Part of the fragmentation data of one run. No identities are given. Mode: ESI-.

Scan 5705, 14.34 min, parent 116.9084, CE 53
# Mass,Height
65.3351,22
69.6259,24
71.6793,24
76.9573,22
80.3314,26
95.6960,26
96.2828,22
99.9269,100

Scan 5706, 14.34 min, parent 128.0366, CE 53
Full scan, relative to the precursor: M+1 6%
# Mass,Height
54.0258,19
66.9555,23
99.0475,33
128.0368,100

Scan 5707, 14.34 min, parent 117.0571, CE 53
# Mass,Height
63.9334,41
73.0297,65
74.8835,35
91.9733,49
99.9271,100
117.0567,47

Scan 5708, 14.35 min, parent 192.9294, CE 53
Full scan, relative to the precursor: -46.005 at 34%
# Mass,Height
54.9130,77
90.1205,84
91.9771,100

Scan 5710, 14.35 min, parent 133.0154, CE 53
# Mass,Height
71.0141,100
87.9086,85
115.0052,98

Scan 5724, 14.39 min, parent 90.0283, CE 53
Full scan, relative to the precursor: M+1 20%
# Mass,Height
63.5182,4
66.0298,4
72.0172,4
83.5282,4
83.6920,4
90.0285,100

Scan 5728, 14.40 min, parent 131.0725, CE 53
# Mass,Height
50.1052,47
54.2660,54
59.5287,50
59.6550,52
67.3983,54
81.5600,56
85.0664,100
88.1742,53
131.0721,77

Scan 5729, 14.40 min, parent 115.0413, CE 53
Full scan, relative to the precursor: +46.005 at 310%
# Mass,Height
50.5146,84
54.6055,82
56.5166,78
59.6225,76
92.5165,100
97.0808,88
106.3729,97

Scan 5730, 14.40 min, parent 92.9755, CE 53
# Mass,Height
65.0146,100
69.4277,65
85.1981,62

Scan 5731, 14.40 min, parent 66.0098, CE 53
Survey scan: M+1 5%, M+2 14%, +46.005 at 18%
# Mass,Height
56.5128,6
57.9814,6
63.0425,6
66.0097,100

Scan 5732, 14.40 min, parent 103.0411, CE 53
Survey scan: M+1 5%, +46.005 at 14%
# Mass,Height
54.2026,95
56.2295,84
59.0138,100
60.3661,83
91.0336,87
95.3830,97

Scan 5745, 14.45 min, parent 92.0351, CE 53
# Mass,Height
50.1079,5
51.1933,5
53.7004,4
54.2816,4
58.1334,4
59.7363,4
77.0316,5
92.0353,100

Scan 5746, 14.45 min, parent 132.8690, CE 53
# Mass,Height
61.8234,6
75.7475,7
76.5403,8
116.8299,8
127.6110,7
128.2726,7
132.8690,100

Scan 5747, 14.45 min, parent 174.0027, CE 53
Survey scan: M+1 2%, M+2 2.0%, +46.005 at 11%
# Mass,Height
61.9882,100
84.0579,4
131.0478,4

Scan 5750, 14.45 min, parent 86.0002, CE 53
# Mass,Height
56.0400,23
59.8770,23
76.1973,25
86.0003,100

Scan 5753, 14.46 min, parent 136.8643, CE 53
# Mass,Height
51.6824,19
63.3375,20
68.8509,22
93.0355,100
93.7072,27
136.8638,96

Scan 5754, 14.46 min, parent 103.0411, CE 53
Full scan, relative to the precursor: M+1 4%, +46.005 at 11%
# Mass,Height
52.1396,78
66.2867,84
84.3508,91
89.7348,100

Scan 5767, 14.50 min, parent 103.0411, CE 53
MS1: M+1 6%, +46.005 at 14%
# Mass,Height
57.0343,52
59.0136,89
73.0296,100
103.0413,85

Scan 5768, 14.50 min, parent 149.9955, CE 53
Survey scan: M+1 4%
# Mass,Height
53.8342,52
54.3844,71
68.7517,60
87.3091,62
149.9959,100

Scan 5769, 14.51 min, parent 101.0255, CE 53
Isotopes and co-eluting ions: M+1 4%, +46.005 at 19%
# Mass,Height
50.8483,66
58.4293,73
59.0137,75
68.3942,71
72.5006,75
73.0297,100
86.2308,88
96.2594,66
97.8639,70

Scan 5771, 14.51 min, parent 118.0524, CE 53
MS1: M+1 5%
# Mass,Height
51.4372,39
67.1988,39
74.0249,100
108.9166,50

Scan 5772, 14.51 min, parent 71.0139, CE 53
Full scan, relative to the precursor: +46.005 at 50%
# Mass,Height
50.6060,27
71.0140,100

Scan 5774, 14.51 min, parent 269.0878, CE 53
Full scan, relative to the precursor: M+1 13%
# Mass,Height
57.8969,65
74.4569,85
79.1127,83
79.9287,74
80.7218,80
92.4251,82
132.8086,80
146.2173,84
203.5785,100

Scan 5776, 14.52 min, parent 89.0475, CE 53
# Mass,Height
71.0140,100
87.0094,72

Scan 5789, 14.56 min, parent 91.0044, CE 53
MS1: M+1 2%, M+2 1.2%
# Mass,Height
58.5106,100
75.2058,96

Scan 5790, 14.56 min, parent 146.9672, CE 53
# Mass,Height
61.9883,100
89.0249,9
91.9748,6

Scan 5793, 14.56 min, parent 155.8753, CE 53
# Mass,Height
57.9756,100
72.3884,9
132.2899,11
155.8757,18

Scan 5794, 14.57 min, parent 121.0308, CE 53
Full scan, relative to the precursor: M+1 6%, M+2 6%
# Mass,Height
52.0020,16
60.0824,14
65.0481,15
99.1308,22
121.0308,100

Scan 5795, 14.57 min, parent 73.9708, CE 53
# Mass,Height
51.0546,69
51.2872,80
52.9697,74
54.5123,79
55.9451,72
58.8831,100
73.9708,90

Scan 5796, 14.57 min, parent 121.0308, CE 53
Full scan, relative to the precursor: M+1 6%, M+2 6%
# Mass,Height
50.5640,49
59.6972,47
61.9881,98
65.8233,51
67.1364,55
67.1702,51
70.5581,56
86.2632,62
94.0308,100
94.5391,59
109.0249,66

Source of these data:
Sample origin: Rattus norvegicus
Mass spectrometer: Thermo Q Exactive Orbitrap
Sample: treatment: fluoxetine; dose: 15 mg/kg/day; material: serum; health: control (group housed); time: 3 weeks treatment; chromatography: HILIC; SeQuant ZIC-HILIC (150 x 2.1mm,5um)
Title: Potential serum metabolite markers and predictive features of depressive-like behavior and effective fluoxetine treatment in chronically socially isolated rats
